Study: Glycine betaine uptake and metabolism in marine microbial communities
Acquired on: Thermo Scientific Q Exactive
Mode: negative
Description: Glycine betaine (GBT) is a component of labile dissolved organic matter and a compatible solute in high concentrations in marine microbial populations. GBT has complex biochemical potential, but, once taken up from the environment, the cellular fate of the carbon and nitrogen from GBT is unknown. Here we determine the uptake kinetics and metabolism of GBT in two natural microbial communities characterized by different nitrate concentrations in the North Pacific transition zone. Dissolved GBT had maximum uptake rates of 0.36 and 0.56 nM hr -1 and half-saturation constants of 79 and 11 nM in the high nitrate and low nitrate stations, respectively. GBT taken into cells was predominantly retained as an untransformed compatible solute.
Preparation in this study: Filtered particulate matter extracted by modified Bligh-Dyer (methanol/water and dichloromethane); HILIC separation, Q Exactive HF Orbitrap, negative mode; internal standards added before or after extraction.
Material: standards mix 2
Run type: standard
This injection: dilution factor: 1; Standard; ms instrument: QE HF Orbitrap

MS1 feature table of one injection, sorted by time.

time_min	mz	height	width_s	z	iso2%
7.39	146.972	1.8e5	29	-	-
7.39	99.925	1.5e5	18	-	-
7.41	129.055	1.5e5	41	-	-
7.42	144.957	1.6e5	17	-	-
7.42	129.091	1.4e5	15	-	-
7.44	60.967	6.5e5	5	-	-
7.44	60.870	6.0e5	19	-	-
7.44	106.980	2.7e5	24	-	-
7.44	122.975	2.1e5	36	-	-
7.44	193.050	1.1e5	6	-	-
7.44	239.140	1.0e5	9	-	-
7.45	272.973	2.0e5	16	-	-
7.45	100.762	1.5e5	17	-	-
7.45	100.003	1.3e5	11	-	-
7.47	79.956	3.0e5	23	-	-
7.47	101.005	2.4e5	9	-	-
7.48	114.935	5.2e5	4	-	-
7.48	60.763	1.3e5	5	-	-
7.50	61.004	2.2e5	28	-	-
7.50	60.973	1.6e5	14	-	-
7.51	121.051	5.3e5	6	-	-
7.51	148.051	5.1e5	4	-	-
7.51	163.062	5.1e5	5	-	-
7.51	120.056	4.5e5	6	-	-
7.51	130.040	4.4e5	4	-	-
7.51	136.051	3.7e5	10	-	-
7.51	186.078	3.6e5	8	-	-
7.51	150.066	3.4e5	7	-	-
7.51	125.994	3.4e5	27	-	-
7.51	81.045	3.0e5	15	-	-
7.51	133.051	2.6e5	4	-	-
7.51	159.067	2.0e5	6	-	-
7.51	99.019	1.9e5	6	-	-
7.51	126.995	1.8e5	18	-	-
7.53	125.990	1.6e5	21	-	-
7.53	76.969	1.4e5	10	-	-
7.54	100.039	7.9e5	43	-	-
7.56	114.935	4.9e5	12	-	-
7.56	121.028	3.7e5	83	-	-
7.56	117.055	2.0e5	32	-	-
7.56	103.998	2.0e5	38	-	-
7.57	193.050	1.2e5	5	-	-
7.62	162.959	1.1e5	13	-	-
7.63	132.983	1.3e5	9	-	-
7.65	60.870	7.3e5	18	-	-
7.65	101.042	3.2e5	73	-	-
7.66	101.285	2.0e5	40	-	-
7.68	60.967	5.6e5	7	-	-
7.68	150.066	2.2e5	12	-	-
7.68	96.008	1.4e5	8	-	-
7.68	293.107	9.4e4	7	-	-
7.69	350.028	1.7e5	22	-	-
7.69	138.019	1.2e5	7	-	-
7.71	283.130	3.5e5	14	-	-
7.71	104.042	3.0e5	4	-	-
7.71	134.035	2.1e5	10	-	-
7.71	63.999	1.4e5	13	-	-
7.72	114.935	3.8e5	6	-	-
7.75	130.040	1.7e5	9	-	-
7.75	159.067	1.5e5	16	-	-
7.75	100.003	1.2e5	11	-	-
7.77	138.027	2.6e5	19	-	-
7.80	83.013	8.2e5	63	-	-
7.81	101.043	2.6e5	12	-	-
7.83	171.847	2.4e5	43	-	-
7.83	207.961	1.5e5	17	-	-
7.84	114.935	4.7e5	40	-	-
7.84	228.023	2.4e5	16	-	-
7.86	61.027	3.2e5	8	-	-
7.86	284.268	1.7e5	50	-	-
7.89	60.967	5.2e5	16	-	-
7.89	392.820	3.0e5	29	-	-
7.89	134.046	1.6e5	6	-	-
7.89	74.024	1.2e5	11	-	-
7.90	160.842	3.2e5	17	-	-
7.92	228.020	2.7e5	29	-	-
7.92	264.737	2.7e5	12	-	-
7.92	178.847	1.7e5	16	-	-
7.93	122.084	2.5e5	16	-	-
7.93	87.008	1.7e5	22	-	-
7.95	91.029	6.9e5	4	-	-
7.95	82.029	3.5e5	20	-	-
7.95	100.763	1.8e5	26	-	-
7.95	249.970	1.7e5	76	-	-
7.95	220.767	1.6e5	33	-	-
7.96	222.765	3.6e5	25	-	-
7.96	157.015	3.3e5	124	-	-
7.96	181.842	3.0e5	15	-	-
7.96	101.060	3.0e5	66	-	-
7.96	184.085	2.9e5	11	-	-
7.96	307.678	2.0e5	43	-	-
7.96	61.010	1.7e5	20	-	-
7.98	302.683	4.5e5	42	-	-
7.98	262.739	3.5e5	12	-	-
7.99	305.680	7.9e5	40	-	-
7.99	372.030	4.8e5	20	-	-
7.99	374.028	4.6e5	21	-	-
7.99	162.840	2.2e5	16	-	-
7.99	221.896	1.6e5	12	-	-
8.01	131.035	3.4e5	11	-	-
8.01	224.763	3.4e5	18	-	-
8.01	121.051	3.1e5	36	-	-
8.01	130.040	2.9e5	15	-	-
8.03	132.056	7.9e5	9	-	-
8.03	179.844	3.3e5	20	-	-
8.03	347.000	3.2e5	15	-	-
8.03	60.979	2.7e5	31	-	-
8.03	101.005	2.6e5	13	-	-
8.03	158.844	2.4e5	11	-	-
8.03	138.019	1.3e5	16	-	-
8.04	60.870	7.5e5	14	-	-
8.04	92.024	4.6e5	16	-	-
8.04	65.013	4.2e5	5	-	-
8.04	163.062	4.0e5	11	-	-
8.04	136.051	3.9e5	16	-	-
8.04	157.051	3.5e5	11	-	-
8.04	61.027	3.4e5	15	-	-
8.04	148.051	3.4e5	5	-	-
8.04	171.067	3.0e5	11	-	-
8.04	111.055	2.4e5	9	-	-
8.04	348.998	2.2e5	17	-	-
8.04	81.045	2.0e5	14	-	-
8.04	105.045	1.7e5	7	-	-
8.06	210.059	2.1e5	76	-	-
8.07	135.030	7.2e5	13	-	-
8.07	306.678	4.0e5	40	-	-
8.07	390.822	2.3e5	23	-	-
8.10	88.003	1.3e5	31	-	-
8.10	289.056	1.1e5	8	-	-
8.12	227.202	1.2e5	6	-	-
8.13	169.849	6.1e5	47	-	-
8.15	213.073	1.6e5	5	-	-
8.16	304.681	4.6e5	42	-	-
8.16	299.685	3.9e5	35	-	-
8.16	61.027	3.1e5	15	-	-
8.18	68.013	2.0e5	7	-	-
8.18	137.940	1.8e5	32	-	-
8.18	300.685	1.6e5	18	-	-
8.19	99.008	3.6e5	42	-	-
8.19	61.005	2.6e5	11	-	-
8.19	142.050	1.7e5	17	-	-
8.21	167.851	4.1e5	39	-	-
8.21	101.005	2.0e5	7	-	-
8.22	60.967	4.4e5	6	-	-
8.22	228.015	2.0e5	68	-	-
8.22	293.108	1.9e5	24	-	-
8.24	60.957	2.6e5	18	-	-
8.24	293.176	1.7e5	26	-	-
8.24	164.035	1.6e5	29	-	-
8.24	118.040	1.4e5	8	-	-
8.25	129.055	1.6e5	37	-	-
8.27	89.023	5.7e5	51	-	-
8.27	94.992	2.2e5	26	-	-
8.32	308.677	2.1e5	37	-	-
8.33	180.958	2.2e5	14	-	-
8.33	102.055	1.1e5	8	-	-
8.35	60.967	5.3e5	7	-	-
8.35	60.957	3.3e5	56	-	-
8.35	215.074	1.7e5	31	-	-
8.35	150.066	1.4e5	9	-	-
8.35	202.072	9.2e4	8	-	-
8.37	134.981	8.0e4	9	-	-
8.38	143.070	9.2e4	8	-	-
8.40	228.070	1.0e5	7	-	-
8.41	140.965	2.6e5	48	-	-
8.43	101.032	6.5e5	12	-	-
8.45	228.020	1.9e5	18	-	-
8.45	129.091	1.7e5	45	-	-
8.46	83.024	8.4e5	5	-	-
8.46	145.051	7.0e5	6	-	-
8.46	91.029	4.6e5	5	-	-
8.46	148.051	3.9e5	8	-	-
8.46	105.045	3.9e5	7	-	-
8.46	92.024	3.3e5	8	-	-
8.46	134.035	3.1e5	5	-	-
8.46	111.055	1.7e5	8	-	-
8.48	172.976	1.1e5	13	-	-
8.48	139.016	1.1e5	10	-	-
8.51	76.969	1.4e5	16	-	-
8.52	264.061	2.4e5	11	-	-
8.54	114.935	4.4e5	13	-	-
8.55	119.034	1.3e5	16	-	-
8.57	61.027	3.5e5	19	-	-
8.57	268.104	3.3e5	9	-	-
8.57	61.005	3.0e5	33	-	-
8.57	282.059	2.0e5	18	-	-
8.58	337.907	7.8e5	43	-	-
8.58	283.079	4.0e5	16	-	-
8.60	206.103	2.3e5	12	-	-
8.61	60.957	2.7e5	9	-	-
8.61	61.004	2.5e5	41	-	-
8.61	213.073	1.3e5	8	-	-
8.61	138.038	9.8e4	15	-	-
8.63	145.051	7.4e5	4	-	-
8.63	91.029	6.6e5	5	-	-
8.63	65.013	5.6e5	6	-	-
8.63	92.024	5.4e5	6	-	-
8.63	148.051	4.4e5	7	-	-
8.63	136.051	4.0e5	6	-	-
8.63	131.035	4.0e5	7	-	-
8.63	121.051	3.7e5	7	-	-
8.63	82.040	3.4e5	13	-	-
8.63	68.013	3.3e5	7	-	-
8.63	120.056	3.3e5	6	-	-
8.63	122.035	3.2e5	9	-	-
8.63	147.067	3.0e5	6	-	-
8.63	110.035	3.0e5	17	-	-
8.63	171.067	3.0e5	12	-	-
8.63	163.062	3.0e5	18	-	-
8.63	105.045	3.0e5	10	-	-
8.63	134.035	2.9e5	6	-	-
8.63	118.040	2.9e5	4	-	-
8.63	81.045	2.8e5	6	-	-
8.63	150.066	2.6e5	7	-	-
8.63	123.055	2.5e5	8	-	-
8.63	99.019	2.4e5	7	-	-
8.63	159.067	2.3e5	8	-	-
8.63	107.024	2.3e5	7	-	-
8.63	111.055	2.2e5	7	-	-
8.63	162.067	2.1e5	6	-	-
8.63	138.066	2.1e5	8	-	-
8.63	198.078	2.1e5	6	-	-
8.63	193.050	1.7e5	10	-	-
8.63	96.008	1.5e5	12	-	-
8.63	97.040	1.4e5	10	-	-
8.63	202.072	1.3e5	9	-	-
8.63	172.007	9.8e4	14	-	-
8.64	376.092	2.9e5	9	-	-
8.64	187.097	1.5e5	25	-	-
8.66	339.905	3.1e5	42	-	-
8.66	132.983	2.7e5	38	-	-
8.66	125.035	1.5e5	6	-	-
8.66	173.082	1.0e5	9	-	-
8.69	164.035	1.6e5	21	-	-
8.70	63.999	1.6e5	5	-	-
8.72	76.990	2.9e5	52	-	-
8.72	114.935	2.9e5	5	-	-
8.72	61.036	2.5e5	42	-	-
8.72	214.080	1.4e5	34	-	-
8.73	289.093	3.1e5	10	-	-
8.73	133.015	1.8e5	13	-	-
8.73	172.024	1.1e5	11	-	-
8.75	228.018	1.8e5	12	-	-
8.75	215.074	1.6e5	36	-	-
8.75	293.176	1.5e5	40	-	-
8.75	127.896	1.0e5	10	-	-
8.76	148.961	1.7e5	42	-	-
8.76	190.974	1.3e5	7	-	-
8.78	184.007	1.3e5	18	-	-
8.78	238.949	1.1e5	7	-	-
8.78	117.928	1.0e5	18	-	-
8.79	123.901	5.6e5	15	-	-
8.79	60.980	1.9e5	25	-	-
8.79	142.050	1.7e5	27	-	-
8.79	284.268	1.2e5	6	-	-
8.81	114.935	2.9e5	12	-	-
8.81	75.993	2.6e5	61	-	-
8.81	125.899	2.6e5	8	-	-
8.81	134.981	8.2e4	7	-	-
8.82	63.999	1.3e5	5	-	-
8.86	109.040	8.0e5	5	-	-
8.86	132.056	7.9e5	5	-	-
8.86	145.051	4.9e5	8	-	-
8.86	61.027	3.1e5	13	-	-
8.86	157.051	2.9e5	5	-	-
8.86	105.045	2.6e5	6	-	-
8.86	130.040	2.6e5	5	-	-
8.86	159.067	2.5e5	8	-	-
8.86	213.073	1.4e5	30	-	-
8.87	61.036	2.6e5	10	-	-
8.89	80.011	6.7e5	5	-	-
8.89	346.872	4.9e5	4	-	-
8.89	348.870	4.3e5	4	-	-
8.89	122.035	2.0e5	6	-	-
8.90	173.828	1.3e5	15	-	-
8.92	169.833	7.0e5	18	-	-
8.93	172.830	2.5e5	9	-	-
8.95	167.836	7.1e5	15	-	-
8.95	171.831	5.0e5	17	-	-
8.95	170.833	3.6e5	18	-	-
8.95	60.974	1.7e5	30	-	-
8.95	193.050	8.8e4	9	-	-
8.96	150.950	1.3e5	9	-	-
8.96	63.999	1.1e5	5	-	-
8.98	136.891	7.8e5	38	-	-
8.98	135.894	2.7e5	33	-	-
8.99	61.017	6.7e5	5	-	-
8.99	60.966	3.3e5	16	-	-
9.00	60.870	5.1e5	20	-	-
9.02	60.967	5.6e5	14	-	-
9.02	151.025	3.7e5	25	-	-
9.02	61.027	3.0e5	13	-	-
9.02	132.899	1.5e5	34	-	-
9.04	71.013	4.5e5	19	-	-
9.05	180.859	1.6e5	33	-	-
9.05	164.035	8.2e4	6	-	-
9.06	132.056	7.7e5	4	-	-
9.06	145.051	6.9e5	4	-	-
9.06	91.029	4.9e5	4	-	-
9.06	65.013	4.4e5	4	-	-
9.06	148.051	4.2e5	4	-	-
9.06	163.062	3.6e5	4	-	-
9.06	122.035	3.1e5	5	-	-
9.06	157.051	3.0e5	4	-	-
9.06	131.035	2.9e5	7	-	-
9.06	134.035	2.4e5	9	-	-
9.06	150.066	2.2e5	4	-	-
9.06	162.067	2.1e5	6	-	-
9.06	111.055	2.0e5	4	-	-
9.06	125.035	1.9e5	4	-	-
9.06	186.078	1.6e5	4	-	-
9.06	124.051	1.6e5	4	-	-
9.06	201.113	1.5e5	8	-	-
9.06	96.008	1.3e5	27	-	-
9.06	108.019	1.3e5	4	-	-
9.06	60.974	1.2e5	20	-	-
9.06	111.019	1.1e5	27	-	-
9.06	137.891	1.1e5	20	-	-
9.08	92.024	4.3e5	6	-	-
9.08	120.056	3.4e5	5	-	-
9.08	121.051	3.1e5	4	-	-
9.08	82.029	3.0e5	7	-	-
9.08	82.040	2.7e5	4	-	-
9.08	168.836	2.5e5	19	-	-
9.08	81.045	2.0e5	9	-	-
9.08	99.019	1.3e5	13	-	-
9.08	61.009	1.3e5	22	-	-
9.08	174.828	1.1e5	17	-	-
9.09	173.012	1.5e5	10	-	-
9.09	178.858	1.2e5	32	-	-
9.11	74.961	2.2e5	20	-	-
9.12	129.892	7.6e5	7	-	-
9.12	194.058	4.8e5	11	-	-
9.12	257.063	4.7e5	23	-	-
9.12	196.056	1.6e5	18	-	-
9.12	97.065	1.1e5	8	-	-
9.12	138.859	1.0e5	8	-	-
9.14	136.862	3.7e5	55	-	-
9.15	162.842	1.1e5	30	-	-
9.17	156.005	1.4e5	14	-	-
9.18	117.018	7.6e5	4	-	-
9.18	61.004	2.8e5	7	-	-
9.20	145.051	5.5e5	11	-	-
9.20	131.035	3.4e5	9	-	-
9.20	157.051	2.8e5	5	-	-
9.20	60.947	2.0e5	14	-	-
9.20	60.763	8.7e4	7	-	-
9.20	116.024	8.3e4	6	-	-
9.21	132.056	8.2e5	19	-	-
9.21	60.984	7.9e5	5	-	-
9.21	60.870	4.5e5	10	-	-
9.21	224.812	3.0e5	13	-	-
9.21	94.956	2.1e5	15	-	-
9.21	110.035	1.7e5	5	-	-
9.21	147.067	1.5e5	5	-	-
9.21	204.848	1.2e5	21	-	-
9.21	100.003	6.6e4	11	-	-
9.23	189.078	1.6e5	7	-	-
9.23	111.055	1.3e5	9	-	-
9.23	177.859	1.1e5	27	-	-
9.23	308.868	1.1e5	6	-	-
9.23	63.999	9.1e4	5	-	-
9.26	212.948	7.1e5	13	-	-
9.26	140.018	2.4e5	21	-	-
9.26	156.997	2.0e5	23	-	-
9.26	150.066	1.9e5	9	-	-
9.26	257.939	1.3e5	13	-	-
9.26	195.981	1.3e5	16	-	-
9.26	125.035	9.8e4	9	-	-
9.26	176.858	9.4e4	26	-	-
9.26	284.268	8.6e4	10	-	-
9.26	252.919	7.5e4	5	-	-
9.26	132.921	7.1e4	8	-	-
9.27	214.945	3.5e5	12	-	-
9.27	248.925	2.5e5	14	-	-
9.27	250.922	2.3e5	14	-	-
9.27	186.882	1.4e5	22	-	-
9.27	228.806	9.6e4	23	-	-
9.27	291.902	8.1e4	11	-	-
9.29	231.946	3.7e5	17	1	98
9.29	226.809	1.9e5	20	-	-
9.29	222.815	1.2e5	22	-	-
9.30	155.910	8.4e5	41	-	-
9.30	61.036	1.7e5	13	-	-
9.30	60.979	1.4e5	18	-	-
9.30	79.956	1.1e5	18	-	-
9.30	61.010	8.9e4	25	-	-
9.30	186.850	7.6e4	14	-	-
9.32	173.082	1.8e5	16	-	-
9.34	152.995	2.0e5	8	-	-
9.34	235.940	1.0e5	20	-	-
9.34	164.035	8.5e4	10	-	-
9.35	134.864	7.1e5	57	-	-
9.35	158.908	1.0e5	16	-	-
9.35	174.860	9.3e4	45	-	-
9.35	137.891	9.0e4	12	-	-
9.35	152.884	8.0e4	21	-	-
9.35	152.871	7.5e4	23	-	-
9.35	214.080	7.5e4	20	-	-
9.35	174.828	6.0e4	6	-	-
